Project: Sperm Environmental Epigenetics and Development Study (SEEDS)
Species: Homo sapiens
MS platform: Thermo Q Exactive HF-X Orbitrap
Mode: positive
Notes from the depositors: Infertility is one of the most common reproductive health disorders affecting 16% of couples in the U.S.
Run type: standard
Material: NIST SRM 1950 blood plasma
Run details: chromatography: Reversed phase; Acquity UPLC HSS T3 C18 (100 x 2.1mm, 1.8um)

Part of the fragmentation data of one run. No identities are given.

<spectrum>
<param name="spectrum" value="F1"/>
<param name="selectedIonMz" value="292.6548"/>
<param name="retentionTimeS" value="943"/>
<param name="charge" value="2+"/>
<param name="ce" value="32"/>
<mass>292.655 148.532 345.211 157.538 184.074 104.107 240.100 283.650 112.991 120.519 255.637 86.096 129.524 481.207</mass>
<h>100 71 35 33 31 28 24 22 16 14 12 11 10 8</h>
</spectrum>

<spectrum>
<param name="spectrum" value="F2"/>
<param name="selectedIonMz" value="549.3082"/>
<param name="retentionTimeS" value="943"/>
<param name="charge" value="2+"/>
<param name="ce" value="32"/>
<mass>184.074 104.107 185.077 186.078 105.111 86.096 125.000 496.357 546.357 478.332 531.354 106.112 530.351 552.260</mass>
<h>100 98 33 28 24 21 9 7 7 6 6 6 6 6</h>
</spectrum>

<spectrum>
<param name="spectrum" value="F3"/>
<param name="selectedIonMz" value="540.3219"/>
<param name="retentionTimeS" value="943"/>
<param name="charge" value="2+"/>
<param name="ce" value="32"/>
<mass>104.107 540.328 86.097 276.120 510.784 184.073 345.210 478.338 528.348 240.099 481.203 511.283 246.050 976.534</mass>
<h>100 49 11 8 7 7 6 5 5 4 4 3 3 3</h>
</spectrum>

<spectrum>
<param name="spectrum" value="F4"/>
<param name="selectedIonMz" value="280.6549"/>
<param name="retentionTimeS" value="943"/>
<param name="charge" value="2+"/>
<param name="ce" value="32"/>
<mass>240.100 280.655 321.210 148.533 157.538 184.074 104.107 339.223 129.525 86.096 125.001 271.650 120.520 181.026</mass>
<h>100 99 77 72 60 56 53 45 43 20 20 19 19 18</h>
</spectrum>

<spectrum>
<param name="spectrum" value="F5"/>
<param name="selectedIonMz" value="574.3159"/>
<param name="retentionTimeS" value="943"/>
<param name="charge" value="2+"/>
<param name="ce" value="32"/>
<mass>104.107 184.074 546.359 86.097 528.345 602.275 547.367 529.350 361.182 601.280 125.000 600.275 603.275 105.111</mass>
<h>100 82 38 22 19 14 10 9 8 7 7 7 6 6</h>
</spectrum>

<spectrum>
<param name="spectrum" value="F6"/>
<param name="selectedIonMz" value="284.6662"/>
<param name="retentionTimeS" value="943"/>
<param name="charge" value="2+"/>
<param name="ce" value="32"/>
<mass>149.549 104.107 284.667 140.544 268.149 280.081 156.557 150.050 240.099 329.232 157.537 184.074 148.533 81.070</mass>
<h>100 38 37 35 26 23 20 18 17 15 13 11 11 9</h>
</spectrum>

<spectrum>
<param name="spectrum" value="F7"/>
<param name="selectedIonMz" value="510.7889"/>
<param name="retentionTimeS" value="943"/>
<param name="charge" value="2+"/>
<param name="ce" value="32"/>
<mass>184.074 146.982 104.107 301.143 546.356 301.642 86.097 300.641 240.100 364.290 125.000 528.348 271.982 302.140</mass>
<h>100 32 21 12 11 10 9 9 9 7 5 5 5 4</h>
</spectrum>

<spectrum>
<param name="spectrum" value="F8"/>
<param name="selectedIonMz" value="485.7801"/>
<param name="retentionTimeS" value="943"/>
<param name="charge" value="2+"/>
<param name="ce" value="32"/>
<mass>146.982 339.290 478.331 184.074 104.107 485.785 86.097 479.334 552.258 240.101 95.086 81.070 83.086 496.349</mass>
<h>100 39 36 24 18 15 13 10 9 8 7 6 6 6</h>
</spectrum>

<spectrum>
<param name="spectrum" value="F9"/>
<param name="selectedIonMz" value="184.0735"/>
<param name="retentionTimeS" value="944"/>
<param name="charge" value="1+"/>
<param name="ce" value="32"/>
<mass>184.073 125.000 86.097 60.081 98.984 104.107 103.040</mass>
<h>100 27 26 4 2 1 1</h>
</spectrum>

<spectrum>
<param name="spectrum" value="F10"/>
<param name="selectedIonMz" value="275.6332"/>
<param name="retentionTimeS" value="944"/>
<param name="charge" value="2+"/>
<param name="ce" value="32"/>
<mass>256.002 330.045 149.549 95.086 71.086 57.070 312.028 89.060 220.883 104.107 81.069 202.873 184.074 85.101</mass>
<h>100 47 44 41 40 40 38 37 36 35 28 26 25 25</h>
</spectrum>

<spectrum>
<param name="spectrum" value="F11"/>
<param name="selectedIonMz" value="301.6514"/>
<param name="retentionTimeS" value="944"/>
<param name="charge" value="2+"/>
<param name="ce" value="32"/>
<mass>184.074 104.107 240.100 86.097 292.139 125.001 362.184 181.025 165.021 153.021 256.013 241.104 151.006 93.070</mass>
<h>100 49 48 27 15 14 11 9 8 7 7 7 7 6</h>
</spectrum>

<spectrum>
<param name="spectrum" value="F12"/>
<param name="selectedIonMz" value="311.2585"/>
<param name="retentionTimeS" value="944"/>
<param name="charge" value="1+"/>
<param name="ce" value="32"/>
<mass>311.261 69.070 83.086 81.070 95.086 97.101 121.101 135.117 55.055 67.054 237.221 109.101 57.034 107.086</mass>
<h>100 13 12 11 10 9 9 8 7 6 6 6 5 5</h>
</spectrum>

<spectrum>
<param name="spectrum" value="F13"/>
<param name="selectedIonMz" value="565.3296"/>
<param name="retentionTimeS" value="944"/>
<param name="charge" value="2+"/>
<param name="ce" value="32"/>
<mass>104.107 86.097 528.350 345.211 184.073 481.202 535.793 240.102 536.296 584.304 499.205 292.655 1026.536 105.111</mass>
<h>100 14 11 10 10 6 6 5 4 3 3 3 3 3</h>
</spectrum>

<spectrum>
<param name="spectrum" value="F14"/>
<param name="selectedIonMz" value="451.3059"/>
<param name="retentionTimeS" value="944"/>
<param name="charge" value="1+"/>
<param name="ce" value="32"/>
<mass>451.310 289.252 69.034 97.029 95.085 81.070 127.039 109.102 85.028 121.101 107.086 67.055 93.070 145.050</mass>
<h>100 82 59 57 55 49 44 31 29 28 28 27 27 25</h>
</spectrum>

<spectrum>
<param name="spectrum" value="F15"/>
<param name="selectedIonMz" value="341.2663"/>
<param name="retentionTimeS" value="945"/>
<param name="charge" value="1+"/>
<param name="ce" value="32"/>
<mass>341.266 309.151 327.159 307.136</mass>
<h>100 3 1 1</h>
</spectrum>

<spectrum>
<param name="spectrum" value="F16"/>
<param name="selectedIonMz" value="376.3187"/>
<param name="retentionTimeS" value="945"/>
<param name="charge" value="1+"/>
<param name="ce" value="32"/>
<mass>376.320 94.072 94.087</mass>
<h>100 1 1</h>
</spectrum>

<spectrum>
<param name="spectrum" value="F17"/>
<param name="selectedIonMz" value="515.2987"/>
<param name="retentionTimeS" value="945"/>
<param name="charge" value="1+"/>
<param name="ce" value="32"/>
<mass>515.298 57.251 57.259 104.108</mass>
<h>100 3 1 1</h>
</spectrum>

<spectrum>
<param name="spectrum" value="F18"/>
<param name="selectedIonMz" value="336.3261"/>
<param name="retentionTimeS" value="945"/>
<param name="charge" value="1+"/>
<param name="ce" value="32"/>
<mass>319.299 95.086 81.070 301.289 109.101 83.086 97.101 69.070 218.867 123.117 121.102 67.055 55.055 220.883</mass>
<h>100 65 51 49 46 38 37 35 30 28 22 21 19 18</h>
</spectrum>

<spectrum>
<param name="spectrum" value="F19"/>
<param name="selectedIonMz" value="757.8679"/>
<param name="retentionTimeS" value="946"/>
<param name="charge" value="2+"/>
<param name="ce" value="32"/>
<mass>598.891 757.865 916.841 596.896 599.889 439.914 612.903 594.905 917.848 405.874 453.932 435.918 597.899 771.875</mass>
<h>100 46 45 37 26 24 19 18 17 16 15 13 13 11</h>
</spectrum>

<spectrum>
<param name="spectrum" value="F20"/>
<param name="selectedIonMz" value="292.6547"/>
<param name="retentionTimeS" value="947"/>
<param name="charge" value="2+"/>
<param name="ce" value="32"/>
<mass>292.656 157.538 220.885 148.532 240.100 104.107 345.211 184.073 202.874 219.875 218.870 283.651 314.028 95.086</mass>
<h>100 52 50 44 36 34 33 33 32 24 24 21 20 19</h>
</spectrum>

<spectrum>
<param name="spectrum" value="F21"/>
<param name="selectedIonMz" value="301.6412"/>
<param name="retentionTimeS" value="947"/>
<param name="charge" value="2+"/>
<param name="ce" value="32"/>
<mass>184.073 104.107 240.097 86.096 292.137 81.070 293.136 121.065 88.076 93.069 225.559 67.054 273.255 193.053</mass>
<h>100 51 43 31 24 17 15 13 12 11 11 10 10 10</h>
</spectrum>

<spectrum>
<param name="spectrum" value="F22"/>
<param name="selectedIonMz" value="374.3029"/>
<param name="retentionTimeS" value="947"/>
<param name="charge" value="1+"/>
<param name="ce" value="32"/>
<mass>374.303</mass>
<h>100</h>
</spectrum>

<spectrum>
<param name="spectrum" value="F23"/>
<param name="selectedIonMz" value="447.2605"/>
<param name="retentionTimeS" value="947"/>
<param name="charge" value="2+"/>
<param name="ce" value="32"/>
<mass>176.969 447.267 236.990 95.086 71.086 188.970 85.101 109.101 239.237 415.198 81.070 355.177 83.086 297.014</mass>
<h>100 45 38 32 31 24 22 21 19 18 18 16 15 14</h>
</spectrum>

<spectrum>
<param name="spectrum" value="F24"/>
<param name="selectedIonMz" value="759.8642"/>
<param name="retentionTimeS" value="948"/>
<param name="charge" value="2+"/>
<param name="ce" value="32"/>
<mass>598.891 599.892 439.915 757.866 596.897 405.873 920.834 453.929 435.920 597.903 600.893 584.901 291.805 397.904</mass>
<h>100 32 22 18 16 12 12 11 10 9 8 7 6 5</h>
</spectrum>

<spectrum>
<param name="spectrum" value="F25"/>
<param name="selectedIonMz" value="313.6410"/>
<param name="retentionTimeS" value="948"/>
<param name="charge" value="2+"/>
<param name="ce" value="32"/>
<mass>184.074 104.107 91.054 299.063 86.097 240.100 149.024 57.070 300.068 95.085 125.000 71.085 81.070 140.985</mass>
<h>100 57 51 44 28 28 27 15 14 13 12 12 12 11</h>
</spectrum>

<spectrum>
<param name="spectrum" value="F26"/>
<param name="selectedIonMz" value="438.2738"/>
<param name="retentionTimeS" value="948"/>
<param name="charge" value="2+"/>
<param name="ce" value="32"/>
<mass>438.274 429.269 229.127 158.997 337.206 369.231 71.086 301.149 309.210 327.220 313.205 95.086 408.265 429.773</mass>
<h>100 15 14 11 9 9 8 8 8 8 7 7 6 6</h>
</spectrum>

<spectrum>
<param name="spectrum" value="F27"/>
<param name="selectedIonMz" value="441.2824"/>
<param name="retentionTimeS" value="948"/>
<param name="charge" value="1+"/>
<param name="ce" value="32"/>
<mass>441.282</mass>
<h>100</h>
</spectrum>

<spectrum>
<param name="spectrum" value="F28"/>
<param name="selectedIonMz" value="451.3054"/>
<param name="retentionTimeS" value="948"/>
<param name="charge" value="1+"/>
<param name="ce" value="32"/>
<mass>451.309 289.252 95.086 97.028 81.070 67.054 433.294 109.101 93.070 121.101 69.034 415.281 287.237 271.242</mass>
<h>100 68 46 42 40 29 29 28 28 25 25 23 23 21</h>
</spectrum>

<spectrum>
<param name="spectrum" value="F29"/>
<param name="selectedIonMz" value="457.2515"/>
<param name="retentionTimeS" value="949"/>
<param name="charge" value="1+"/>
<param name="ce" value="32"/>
<mass>145.101 439.281 131.086 421.268 93.071 91.054 105.070 119.086 129.070 95.086 67.055 133.101 147.116 69.070</mass>
<h>100 93 82 82 75 70 69 64 57 56 56 55 53 50</h>
</spectrum>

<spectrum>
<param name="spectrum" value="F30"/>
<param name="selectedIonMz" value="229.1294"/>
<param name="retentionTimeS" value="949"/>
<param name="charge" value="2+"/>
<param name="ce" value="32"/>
<mass>215.043 136.956 218.870 185.029 214.970 196.957 182.940 145.100 197.042 95.086 197.081 219.873 302.780 224.777</mass>
<h>100 95 81 74 69 67 59 54 53 49 44 42 38 37</h>
</spectrum>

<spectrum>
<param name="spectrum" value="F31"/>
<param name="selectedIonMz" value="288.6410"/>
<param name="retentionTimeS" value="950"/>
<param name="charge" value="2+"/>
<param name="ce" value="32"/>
<mass>240.099 279.636 337.182 184.073 288.641 256.003 312.029 237.993 104.107 156.519 86.097 106.087 280.139 252.953</mass>
<h>100 87 58 48 42 40 36 34 32 29 27 24 22 19</h>
</spectrum>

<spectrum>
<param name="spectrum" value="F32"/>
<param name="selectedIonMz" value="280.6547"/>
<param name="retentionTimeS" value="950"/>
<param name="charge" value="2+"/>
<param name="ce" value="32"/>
<mass>148.532 280.655 157.538 184.073 104.107 271.650 112.991 120.519 129.524 321.211 240.100 86.097 111.514 272.151</mass>
<h>100 89 51 28 24 23 21 20 17 16 14 9 9 7</h>
</spectrum>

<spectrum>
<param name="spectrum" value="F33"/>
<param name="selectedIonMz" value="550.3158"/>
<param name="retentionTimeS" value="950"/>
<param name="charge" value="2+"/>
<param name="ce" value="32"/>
<mass>104.107 184.074 522.367 504.346 86.096 578.276 505.351 282.005 579.276 125.000 523.384 577.279 314.030 105.111</mass>
<h>100 84 35 27 23 23 11 10 8 8 7 7 7 6</h>
</spectrum>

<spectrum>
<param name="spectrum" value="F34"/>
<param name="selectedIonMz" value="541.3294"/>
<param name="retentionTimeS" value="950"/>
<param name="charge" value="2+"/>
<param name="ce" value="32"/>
<mass>104.107 541.329 86.096 504.352 511.792 184.073 475.213 339.295 978.553 105.111 321.210 512.294 240.099 560.306</mass>
<h>100 39 11 10 7 5 4 4 3 3 3 3 3 3</h>
</spectrum>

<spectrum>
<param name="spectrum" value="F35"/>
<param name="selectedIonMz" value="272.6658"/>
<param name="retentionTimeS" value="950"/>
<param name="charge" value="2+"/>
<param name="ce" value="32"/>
<mass>149.549 140.543 220.884 104.107 218.868 156.557 280.079 150.050 202.874 272.667 219.877 184.074 57.070 67.935</mass>
<h>100 32 31 23 20 16 16 15 14 13 9 7 7 6</h>
</spectrum>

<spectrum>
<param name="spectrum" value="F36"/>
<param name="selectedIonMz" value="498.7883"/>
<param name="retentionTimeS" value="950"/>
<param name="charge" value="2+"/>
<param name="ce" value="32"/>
<mass>184.074 104.107 522.356 176.969 240.100 504.345 355.179 86.096 289.642 174.968 415.199 289.143 288.641 523.360</mass>
<h>100 63 46 28 22 21 19 16 15 13 12 12 11 11</h>
</spectrum>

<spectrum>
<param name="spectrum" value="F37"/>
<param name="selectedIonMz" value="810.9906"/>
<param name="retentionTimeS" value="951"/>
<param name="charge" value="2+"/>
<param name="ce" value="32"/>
<mass>184.073 522.358 504.345 523.362 578.276 1099.619 576.274 681.375 679.376 125.000 282.013 577.276 680.380 185.076</mass>
<h>100 68 19 19 11 11 10 8 8 7 6 6 5 5</h>
</spectrum>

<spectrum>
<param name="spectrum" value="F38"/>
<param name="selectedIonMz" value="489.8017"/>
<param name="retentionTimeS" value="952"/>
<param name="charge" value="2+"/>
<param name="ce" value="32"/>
<mass>280.655 489.801 148.532 104.107 184.073 157.538 504.345 459.790 281.156 240.100 475.211 271.650 321.211 337.204</mass>
<h>100 46 41 26 25 24 22 20 19 13 12 11 11 9</h>
</spectrum>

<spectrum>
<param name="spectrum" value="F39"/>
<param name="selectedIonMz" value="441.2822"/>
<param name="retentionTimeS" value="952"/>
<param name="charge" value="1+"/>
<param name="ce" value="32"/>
<mass>441.282</mass>
<h>100</h>
</spectrum>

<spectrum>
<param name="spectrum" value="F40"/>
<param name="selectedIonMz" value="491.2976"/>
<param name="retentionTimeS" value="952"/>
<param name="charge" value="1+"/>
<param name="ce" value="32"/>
<mass>491.296 184.072 104.107 281.155 122.835</mass>
<h>100 1 1 1 1</h>
</spectrum>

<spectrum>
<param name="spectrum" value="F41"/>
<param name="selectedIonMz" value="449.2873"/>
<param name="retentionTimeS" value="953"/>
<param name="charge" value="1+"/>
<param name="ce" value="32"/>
<mass>449.288</mass>
<h>100</h>
</spectrum>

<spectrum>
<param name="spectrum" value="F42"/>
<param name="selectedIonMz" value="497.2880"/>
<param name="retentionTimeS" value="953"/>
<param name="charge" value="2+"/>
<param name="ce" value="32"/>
<mass>497.287 184.074 104.107 185.077 479.333 86.096 105.111 288.641 504.346 522.357 240.098 288.142 125.000 258.108</mass>
<h>100 37 27 9 6 5 4 4 3 3 3 3 2 2</h>
</spectrum>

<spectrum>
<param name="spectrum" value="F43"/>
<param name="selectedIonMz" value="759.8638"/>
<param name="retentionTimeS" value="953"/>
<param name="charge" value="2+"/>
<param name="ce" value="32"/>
<mass>598.891 599.892 439.916 757.867 596.897 405.873 920.839 453.931 435.921 597.902 600.889 584.903 397.904 307.800</mass>
<h>100 30 26 19 17 12 11 11 10 10 8 7 6 6</h>
</spectrum>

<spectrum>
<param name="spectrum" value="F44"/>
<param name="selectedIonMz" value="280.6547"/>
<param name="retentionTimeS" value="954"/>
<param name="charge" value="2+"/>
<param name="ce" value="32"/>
<mass>148.532 280.655 157.538 184.073 104.107 271.650 321.211 240.098 112.991 120.520 129.525 86.096 111.514 272.150</mass>
<h>100 97 63 35 29 25 22 20 20 18 18 12 8 8</h>
</spectrum>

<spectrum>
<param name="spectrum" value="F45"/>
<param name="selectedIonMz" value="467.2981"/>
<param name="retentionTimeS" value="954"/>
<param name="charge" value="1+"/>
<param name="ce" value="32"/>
<mass>467.299 51.918 51.925 302.803</mass>
<h>100 3 1 1</h>
</spectrum>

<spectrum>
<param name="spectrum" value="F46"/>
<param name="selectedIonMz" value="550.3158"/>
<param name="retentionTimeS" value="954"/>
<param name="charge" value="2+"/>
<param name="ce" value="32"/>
<mass>184.074 104.107 504.348 522.367 86.096 578.276 185.077 505.352 125.000 282.006 579.275 577.278 314.030 576.273</mass>
<h>100 73 23 22 19 15 14 9 7 7 6 5 5 5</h>
</spectrum>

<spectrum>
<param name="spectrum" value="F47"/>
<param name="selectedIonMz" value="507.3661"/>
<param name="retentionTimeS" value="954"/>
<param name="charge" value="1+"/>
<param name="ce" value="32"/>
<mass>507.367 339.250 104.107 80.948 184.073 123.025 283.188 227.126 311.218 86.097 319.222 105.111</mass>
<h>100 98 20 10 7 6 5 5 4 4 3 2</h>
</spectrum>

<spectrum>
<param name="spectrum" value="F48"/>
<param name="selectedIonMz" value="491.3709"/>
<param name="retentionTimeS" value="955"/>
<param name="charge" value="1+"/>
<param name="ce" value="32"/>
<mass>122.832 211.089 413.715 453.236</mass>
<h>100 95 79 78</h>
</spectrum>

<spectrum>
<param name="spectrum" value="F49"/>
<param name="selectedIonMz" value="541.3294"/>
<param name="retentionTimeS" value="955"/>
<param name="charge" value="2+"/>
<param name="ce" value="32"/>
<mass>104.107 541.330 86.096 504.351 511.788 184.074 339.296 978.550 321.210 475.213 240.099 105.110 512.294 560.297</mass>
<h>100 48 11 11 7 5 4 4 4 4 4 3 3 3</h>
</spectrum>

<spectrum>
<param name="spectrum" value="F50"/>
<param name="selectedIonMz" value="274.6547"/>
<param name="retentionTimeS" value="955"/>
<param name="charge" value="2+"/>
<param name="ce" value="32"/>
<mass>148.533 157.537 274.656 184.074 221.884 220.881 129.524 104.107 203.876 219.870 218.869 202.871 222.883 121.028</mass>
<h>100 68 66 50 49 43 39 38 37 35 28 25 24 24</h>
</spectrum>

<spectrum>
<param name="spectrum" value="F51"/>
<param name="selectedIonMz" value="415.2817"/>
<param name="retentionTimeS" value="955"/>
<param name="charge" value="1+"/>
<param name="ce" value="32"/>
<mass>415.279 81.069 95.085 91.053 397.278 109.101 145.100 121.099 147.116 246.161 119.087 71.085 69.070 57.070</mass>
<h>100 3 3 2 2 2 2 2 2 2 2 2 1 1</h>
</spectrum>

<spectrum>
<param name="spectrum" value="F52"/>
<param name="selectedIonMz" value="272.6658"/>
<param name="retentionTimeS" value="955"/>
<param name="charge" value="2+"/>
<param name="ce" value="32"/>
<mass>220.884 149.549 218.868 202.873 140.544 201.865 219.873 67.935 104.107 272.663 203.881 150.050 62.060 156.557</mass>
<h>100 64 63 44 26 25 24 22 17 15 14 12 12 12</h>
</spectrum>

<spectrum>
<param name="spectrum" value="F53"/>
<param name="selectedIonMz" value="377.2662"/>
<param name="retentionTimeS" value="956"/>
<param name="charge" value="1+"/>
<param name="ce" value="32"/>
<mass>377.269 349.407 296.956 278.944 81.069 340.403 90.948 202.873 321.382 128.963 349.910 184.074 55.935 174.990</mass>
<h>100 7 4 3 3 2 2 2 2 2 2 2 2 2</h>
</spectrum>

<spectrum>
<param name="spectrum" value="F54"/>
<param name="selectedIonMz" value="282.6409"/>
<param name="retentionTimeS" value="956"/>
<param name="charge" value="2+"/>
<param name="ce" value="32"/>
<mass>250.177 301.145 267.138 281.120 300.147 95.086 255.009 81.070 57.070 69.070 279.104 109.101 83.086 104.107</mass>
<h>100 78 62 41 33 32 30 27 25 23 23 23 23 21</h>
</spectrum>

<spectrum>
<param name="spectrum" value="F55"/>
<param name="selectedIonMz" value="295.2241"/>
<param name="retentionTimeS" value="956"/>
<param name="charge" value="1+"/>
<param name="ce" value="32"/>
<mass>95.086 81.070 236.880 256.003 69.070 83.086 190.873 109.103 250.896 208.884 268.904 203.146 72.937 97.102</mass>
<h>100 100 92 87 87 87 85 82 77 76 70 67 60 59</h>
</spectrum>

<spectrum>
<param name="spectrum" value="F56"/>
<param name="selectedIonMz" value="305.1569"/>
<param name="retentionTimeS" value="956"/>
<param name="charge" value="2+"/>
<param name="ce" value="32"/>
<mass>305.158 220.884 202.873 218.868 290.962 308.974 219.874 148.532 104.107 201.866 240.100 184.073 149.549 67.935</mass>
<h>100 41 34 34 20 19 10 10 9 9 9 8 8 8</h>
</spectrum>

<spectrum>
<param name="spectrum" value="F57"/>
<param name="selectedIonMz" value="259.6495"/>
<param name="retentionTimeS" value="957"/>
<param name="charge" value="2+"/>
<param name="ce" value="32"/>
<mass>259.649 129.525 245.050 215.040 161.133 175.148 133.101 147.117 121.101 104.107 95.085 203.106 105.070 120.519</mass>
<h>100 52 51 39 36 31 28 23 23 22 21 21 20 19</h>
</spectrum>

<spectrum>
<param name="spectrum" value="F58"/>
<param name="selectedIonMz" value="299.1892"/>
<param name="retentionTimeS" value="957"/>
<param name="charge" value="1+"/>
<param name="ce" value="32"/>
<mass>285.174 267.164 56.965</mass>
<h>100 27 4</h>
</spectrum>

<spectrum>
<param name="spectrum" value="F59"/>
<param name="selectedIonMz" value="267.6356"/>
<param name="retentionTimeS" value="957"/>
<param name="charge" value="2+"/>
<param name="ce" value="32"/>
<mass>285.174 175.112 133.101 147.116 256.003 209.120 184.073 303.183 95.085 251.663 81.070 255.005 137.510 109.101</mass>
<h>100 53 40 39 39 30 27 24 21 19 19 19 18 18</h>
</spectrum>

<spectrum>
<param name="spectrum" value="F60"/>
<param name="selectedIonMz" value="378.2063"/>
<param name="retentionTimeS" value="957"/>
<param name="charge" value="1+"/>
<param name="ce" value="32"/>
<mass>378.270 377.267 378.039</mass>
<h>100 1 1</h>
</spectrum>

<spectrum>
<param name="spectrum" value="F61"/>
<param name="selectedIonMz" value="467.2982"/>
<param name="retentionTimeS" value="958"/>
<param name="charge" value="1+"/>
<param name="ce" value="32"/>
<mass>467.298 51.919 51.925 184.074 116.835</mass>
<h>100 3 1 1 1</h>
</spectrum>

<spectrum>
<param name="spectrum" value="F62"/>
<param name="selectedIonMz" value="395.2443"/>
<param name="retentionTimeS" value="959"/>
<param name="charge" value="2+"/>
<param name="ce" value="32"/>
<mass>155.011 81.070 95.086 109.102 263.237 245.226 257.030 67.054 243.014 121.101 123.117 93.070 107.086 133.101</mass>
<h>100 85 82 58 56 54 45 44 43 43 38 34 33 30</h>
</spectrum>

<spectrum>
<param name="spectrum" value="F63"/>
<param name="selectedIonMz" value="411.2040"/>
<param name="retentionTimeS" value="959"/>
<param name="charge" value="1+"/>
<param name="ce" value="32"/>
<mass>411.203 243.013 257.030 185.011 153.021 337.173 228.996 215.022 170.994 409.191 339.185 271.048 181.053 167.036</mass>
<h>100 34 28 23 18 16 16 16 15 15 14 14 14 14</h>
</spectrum>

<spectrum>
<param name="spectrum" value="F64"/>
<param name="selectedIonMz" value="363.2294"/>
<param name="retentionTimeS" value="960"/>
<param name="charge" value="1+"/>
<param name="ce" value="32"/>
<mass>363.229 363.442 363.399 363.015</mass>
<h>100 1 1 1</h>
</spectrum>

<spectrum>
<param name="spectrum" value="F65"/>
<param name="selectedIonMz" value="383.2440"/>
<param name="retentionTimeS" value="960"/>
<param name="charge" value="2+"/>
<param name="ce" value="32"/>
<mass>263.237 81.070 95.085 245.229 411.203 336.171 109.102 67.055 95.813 123.116 335.166 135.116 215.022 95.825</mass>
<h>100 67 67 50 48 45 43 39 38 36 34 33 33 32</h>
</spectrum>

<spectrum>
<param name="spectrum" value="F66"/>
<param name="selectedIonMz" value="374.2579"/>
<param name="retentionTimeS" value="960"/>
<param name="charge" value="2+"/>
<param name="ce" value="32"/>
<mass>319.196 197.120 131.002 149.012 95.085 81.070 356.264 337.202 69.070 93.069 67.054 109.101 243.144 83.085</mass>
<h>100 94 59 39 31 28 28 25 21 18 18 17 17 12</h>
</spectrum>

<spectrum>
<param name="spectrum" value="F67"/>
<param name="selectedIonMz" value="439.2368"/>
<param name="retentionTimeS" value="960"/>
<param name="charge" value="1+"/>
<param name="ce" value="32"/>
<mass>267.288 319.194 285.298 421.291 266.284 337.198 379.193 284.296 393.234 365.267 411.159 84.080 363.198 337.090</mass>
<h>100 80 44 30 28 25 12 12 11 10 9 7 7 6</h>
</spectrum>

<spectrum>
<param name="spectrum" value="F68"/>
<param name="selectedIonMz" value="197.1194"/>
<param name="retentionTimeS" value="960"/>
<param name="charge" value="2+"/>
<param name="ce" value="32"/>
<mass>132.958 136.954 150.969 104.963 197.119 181.112 88.969 141.054 72.937 149.012 106.944 108.960 131.002 154.965</mass>
<h>100 100 96 51 44 35 27 24 22 22 20 18 17 16</h>
</spectrum>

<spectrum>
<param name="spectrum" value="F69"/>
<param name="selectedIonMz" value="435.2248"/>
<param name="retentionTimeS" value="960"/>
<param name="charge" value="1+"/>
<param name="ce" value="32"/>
<mass>80.948 399.165 397.168 417.179 253.054 211.131 251.050 321.127 265.035 81.070 267.034 377.271 247.164 243.018</mass>
<h>100 66 41 13 12 11 8 8 8 8 8 7 7 6</h>
</spectrum>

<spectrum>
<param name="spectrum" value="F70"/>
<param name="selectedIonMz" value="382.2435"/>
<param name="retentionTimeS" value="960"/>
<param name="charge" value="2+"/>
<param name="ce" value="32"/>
<mass>294.188 339.179 140.013 338.166 335.161 158.023 172.003 250.009 228.028 149.946 185.010 322.179 354.201 155.962</mass>
<h>100 58 39 36 33 29 27 25 23 20 19 19 19 19</h>
</spectrum>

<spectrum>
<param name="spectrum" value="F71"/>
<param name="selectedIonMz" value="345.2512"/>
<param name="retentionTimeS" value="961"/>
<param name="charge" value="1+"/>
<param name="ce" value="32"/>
<mass>345.251 302.248 278.940 260.932</mass>
<h>100 1 1 1</h>
</spectrum>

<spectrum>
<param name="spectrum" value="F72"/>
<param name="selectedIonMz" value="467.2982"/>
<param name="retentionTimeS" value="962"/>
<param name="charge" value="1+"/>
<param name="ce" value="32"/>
<mass>467.298 51.919 51.925 302.775 449.279 216.118 188.073 65.984</mass>
<h>100 3 1 1 1 1 1 1</h>
</spectrum>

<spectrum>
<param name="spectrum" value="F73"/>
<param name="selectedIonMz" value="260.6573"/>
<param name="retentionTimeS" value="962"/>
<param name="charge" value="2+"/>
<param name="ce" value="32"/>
<mass>260.657 148.532 129.524 104.107 243.212 157.538 232.644 184.074 219.874 120.519 112.991 57.070 220.881 121.101</mass>
<h>100 20 20 18 15 13 10 10 8 7 7 6 6 5</h>
</spectrum>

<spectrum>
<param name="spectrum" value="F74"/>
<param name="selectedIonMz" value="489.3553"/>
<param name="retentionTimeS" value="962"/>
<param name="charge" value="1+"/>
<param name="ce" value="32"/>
<mass>489.357 104.992 104.107 369.238 471.278 327.231 116.993 341.244 399.254 430.293 91.025 260.708</mass>
<h>100 3 3 2 2 1 1 1 1 1 1 1</h>
</spectrum>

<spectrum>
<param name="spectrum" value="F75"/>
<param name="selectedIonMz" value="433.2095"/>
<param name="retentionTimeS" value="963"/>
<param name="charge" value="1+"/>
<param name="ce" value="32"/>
<mass>194.980 150.990 166.985 387.204 313.273 148.974 233.034 209.083 247.048 134.959 173.011 313.168 116.948 158.995</mass>
<h>100 36 31 24 16 13 13 10 9 9 9 8 7 6</h>
</spectrum>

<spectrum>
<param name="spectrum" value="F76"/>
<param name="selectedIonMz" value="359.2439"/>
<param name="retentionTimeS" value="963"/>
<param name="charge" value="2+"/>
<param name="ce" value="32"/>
<mass>241.022 240.129 57.070 405.215 71.086 95.086 208.995 85.101 239.237 109.101 461.243 81.070 406.213 240.630</mass>
<h>100 79 52 52 45 43 36 33 24 24 24 23 23 19</h>
</spectrum>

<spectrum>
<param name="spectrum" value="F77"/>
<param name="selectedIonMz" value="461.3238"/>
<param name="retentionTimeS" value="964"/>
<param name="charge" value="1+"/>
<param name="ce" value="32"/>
<mass>461.329 245.152 239.161 265.177 405.217 293.207 190.985 166.984 205.002 237.144 183.100 219.136 211.130 174.990</mass>
<h>100 45 30 19 15 11 8 8 8 7 7 7 7 5</h>
</spectrum>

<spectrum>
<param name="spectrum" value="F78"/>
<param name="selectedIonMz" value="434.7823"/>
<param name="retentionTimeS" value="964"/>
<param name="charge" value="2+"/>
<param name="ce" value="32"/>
<mass>195.978 196.976 388.203 194.980 313.274 151.988 389.201 152.985 167.983 314.166 332.175 150.992 168.980 149.972</mass>
<h>100 64 41 38 28 25 25 20 19 19 18 12 11 10</h>
</spectrum>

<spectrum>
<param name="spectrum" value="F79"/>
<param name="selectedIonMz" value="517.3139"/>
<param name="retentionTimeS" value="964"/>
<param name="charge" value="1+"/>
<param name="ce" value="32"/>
<mass>517.311 351.262 350.760 499.376 112.028 352.252 351.759 104.107 57.070 231.142 223.048</mass>
<h>100 1 1 1 1 1 1 1 1 1 1</h>
</spectrum>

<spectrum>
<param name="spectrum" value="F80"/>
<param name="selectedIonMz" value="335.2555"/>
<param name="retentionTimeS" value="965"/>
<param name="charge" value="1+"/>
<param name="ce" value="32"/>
<mass>335.259 225.044 185.011 189.008 170.997 279.087 174.993 199.028 223.028 333.144 140.989 165.022 183.000 303.142</mass>
<h>100 4 3 3 3 2 2 1 1 1 1 1 1 1</h>
</spectrum>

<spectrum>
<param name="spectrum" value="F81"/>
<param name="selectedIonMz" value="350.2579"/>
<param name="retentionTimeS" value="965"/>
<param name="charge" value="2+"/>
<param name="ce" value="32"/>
<mass>304.942 322.956 112.028 202.874 231.142 218.867 220.886 223.051 286.933 313.204 231.645 318.184 272.983 131.002</mass>
<h>100 78 71 70 57 46 33 23 18 16 15 14 12 12</h>
</spectrum>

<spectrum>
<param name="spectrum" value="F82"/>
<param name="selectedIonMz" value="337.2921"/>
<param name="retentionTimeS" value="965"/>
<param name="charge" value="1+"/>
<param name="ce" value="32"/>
<mass>218.869 202.875 99.062 272.953 281.086 290.961 220.882 227.038 187.009 81.070 172.988 305.170 209.172 228.888</mass>
<h>100 83 71 61 48 43 30 30 29 26 24 24 23 22</h>
</spectrum>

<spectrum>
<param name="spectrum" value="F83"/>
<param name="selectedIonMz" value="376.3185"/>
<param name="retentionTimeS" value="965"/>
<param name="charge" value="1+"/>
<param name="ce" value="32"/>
<mass>348.416 202.876 278.946 358.282 302.811 238.000 99.045 74.017</mass>
<h>100 98 96 79 74 69 66 57</h>
</spectrum>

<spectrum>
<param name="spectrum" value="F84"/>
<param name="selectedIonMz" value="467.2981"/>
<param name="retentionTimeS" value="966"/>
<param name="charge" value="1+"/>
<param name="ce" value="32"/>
<mass>467.298 51.918 51.925 449.295 302.798</mass>
<h>100 3 1 1 1</h>
</spectrum>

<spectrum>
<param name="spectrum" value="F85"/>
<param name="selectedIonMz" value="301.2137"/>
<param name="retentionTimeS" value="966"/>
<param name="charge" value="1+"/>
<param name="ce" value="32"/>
<mass>301.210 256.006 184.075 240.102 141.091 104.107 95.086 86.097 109.101 105.069 200.891 125.001 287.025 123.117</mass>
<h>100 12 12 12 9 9 9 9 8 7 7 7 6 6</h>
</spectrum>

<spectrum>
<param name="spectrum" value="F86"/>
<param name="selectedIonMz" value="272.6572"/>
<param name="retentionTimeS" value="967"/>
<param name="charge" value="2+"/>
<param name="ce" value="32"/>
<mass>220.884 218.868 272.658 202.874 219.876 201.865 67.935 203.881 129.524 51.940 184.073 216.889 57.070 234.901</mass>
<h>100 67 47 44 28 25 24 17 17 15 15 12 11 10</h>
</spectrum>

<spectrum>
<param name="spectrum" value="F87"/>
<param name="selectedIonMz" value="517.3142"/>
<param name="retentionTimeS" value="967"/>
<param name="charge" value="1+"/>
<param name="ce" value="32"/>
<mass>517.308 184.073 104.107 499.379 458.266 459.238 240.097 86.096 81.069 506.348</mass>
<h>100 5 4 3 2 1 1 1 1 1</h>
</spectrum>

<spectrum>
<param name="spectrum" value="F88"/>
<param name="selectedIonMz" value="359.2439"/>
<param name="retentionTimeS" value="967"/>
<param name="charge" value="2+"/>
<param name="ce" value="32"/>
<mass>341.278 82.945 81.070 95.086 175.148 133.102 105.070 161.131 119.084 327.220 149.132 73.047 93.070 147.118</mass>
<h>100 70 46 46 40 38 37 35 34 33 29 28 28 25</h>
</spectrum>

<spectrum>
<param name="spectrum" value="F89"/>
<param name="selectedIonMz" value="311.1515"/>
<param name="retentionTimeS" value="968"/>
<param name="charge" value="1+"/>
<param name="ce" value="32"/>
<mass>189.006 185.012 170.996 174.990 199.028 203.021 131.000 143.000 309.135 181.052 167.037 157.016 195.068 213.043</mass>
<h>100 84 59 56 47 44 40 27 24 22 18 18 17 16</h>
</spectrum>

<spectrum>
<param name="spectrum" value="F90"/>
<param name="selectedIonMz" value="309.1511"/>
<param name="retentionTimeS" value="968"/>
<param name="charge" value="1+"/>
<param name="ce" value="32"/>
<mass>309.147 307.135 295.212 305.119 189.005 277.202 72.937 185.013 170.997 255.077 174.991 70.958 257.087 203.019</mass>
<h>100 56 42 13 10 10 9 5 4 4 4 4 4 3</h>
</spectrum>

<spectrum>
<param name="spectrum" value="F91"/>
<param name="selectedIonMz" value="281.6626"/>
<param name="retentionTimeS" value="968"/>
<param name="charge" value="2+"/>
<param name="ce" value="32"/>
<mass>240.100 341.236 184.073 250.178 148.532 129.524 323.224 281.663 157.538 86.096 125.000 95.086 104.107 81.070</mass>
<h>100 89 85 74 64 58 54 48 39 28 26 21 19 19</h>
</spectrum>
